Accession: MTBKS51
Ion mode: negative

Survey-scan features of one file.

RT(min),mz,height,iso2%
15.42,118.898,1.1e1,-
15.44,293.177,4.0e1,-
15.44,198.860,1.4e1,-
15.45,114.934,4.1e1,-
15.45,101.934,4.0e1,-
15.45,274.788,3.3e1,-
15.45,102.933,1.6e1,-
15.45,283.780,1.6e1,-
15.46,485.290,3.0e1,-
15.46,263.164,1.9e1,-
15.46,628.452,1.1e1,-
15.47,184.866,3.0e1,-
15.47,123.901,1.1e1,-
15.47,189.851,1.1e1,-
15.47,236.816,1.0e1,-
15.47,136.892,4.1e1,-
15.47,118.927,3.7e1,-
15.49,118.903,1.6e1,-
15.49,637.154,1.1e1,-
15.50,292.777,1.5e1,-
15.51,531.100,1.5e1,-
15.51,169.875,1.3e1,-
15.52,208.828,2.0e1,-
15.52,210.819,1.5e1,-
15.52,198.865,1.4e1,-
15.54,201.856,2.3e1,-
15.55,707.479,2.5e1,-
15.55,485.283,2.5e1,-
15.55,192.841,9.1e0,-
15.56,217.863,1.7e1,-
15.57,102.938,2.1e1,-
15.58,406.269,3.2e1,-
15.58,451.329,9.1e0,-
15.59,174.866,3.0e1,-
15.59,692.517,9.1e0,-
15.59,483.342,7.1e0,-
15.60,406.269,3.2e1,-
15.60,176.861,1.3e1,-
15.60,667.509,7.1e0,-
15.61,197.858,1.8e1,-
15.61,708.469,1.7e1,-
15.61,123.900,1.0e1,-
15.61,375.727,8.1e0,-
15.62,274.790,3.2e1,-
15.62,290.781,1.7e1,-
15.62,126.928,1.1e1,-
15.62,311.163,6.1e0,-
15.63,381.276,2.4e1,-
15.64,202.861,9.8e0,-
15.64,310.750,2.3e1,-
15.65,293.182,4.0e1,-
15.65,114.934,3.2e1,-
15.65,118.929,2.2e1,-
15.65,481.323,1.3e1,-
15.66,201.853,2.8e1,-
15.66,374.711,2.0e1,-
15.66,141.920,1.2e1,-
15.67,198.866,1.6e1,-
15.67,195.818,1.0e1,-
15.68,208.823,1.3e1,-
15.68,223.832,8.7e0,-
15.69,234.824,2.5e1,-
15.69,325.186,4.1e1,-
15.69,184.862,2.3e1,-
15.69,487.650,1.1e1,-
15.69,425.103,1.0e1,-
15.70,485.287,2.6e1,-
15.71,141.927,1.4e1,-
15.72,713.176,2.3e1,-
15.72,372.710,7.1e0,-
15.73,406.273,3.3e1,-
15.73,102.935,2.1e1,-
15.73,421.239,9.1e0,-
15.74,272.792,2.2e1,-
15.74,299.779,1.6e1,-
15.74,683.520,1.0e1,-
15.75,126.931,1.2e1,-
15.75,160.923,1.0e1,-
15.76,714.205,1.1e1,-
15.77,509.327,1.2e1,-
15.77,185.860,1.0e1,-
15.77,397.220,9.1e0,-
15.78,308.748,3.3e1,-
15.78,174.863,1.9e1,-
15.78,481.334,1.3e1,-
15.78,708.474,9.1e0,-
15.79,114.933,3.0e1,-
15.80,395.260,1.1e1,-
15.80,407.303,6.3e0,-
15.80,356.154,1.8e1,-
15.81,708.474,9.1e0,-
15.81,410.683,6.1e0,-
15.81,273.789,6.1e0,-
15.82,925.235,2.7e1,-
15.83,136.893,3.7e1,-
15.83,485.277,3.5e1,-
15.83,202.855,1.1e1,-
15.84,293.177,3.5e1,-
15.84,234.825,3.3e1,-
15.84,174.868,1.6e1,-
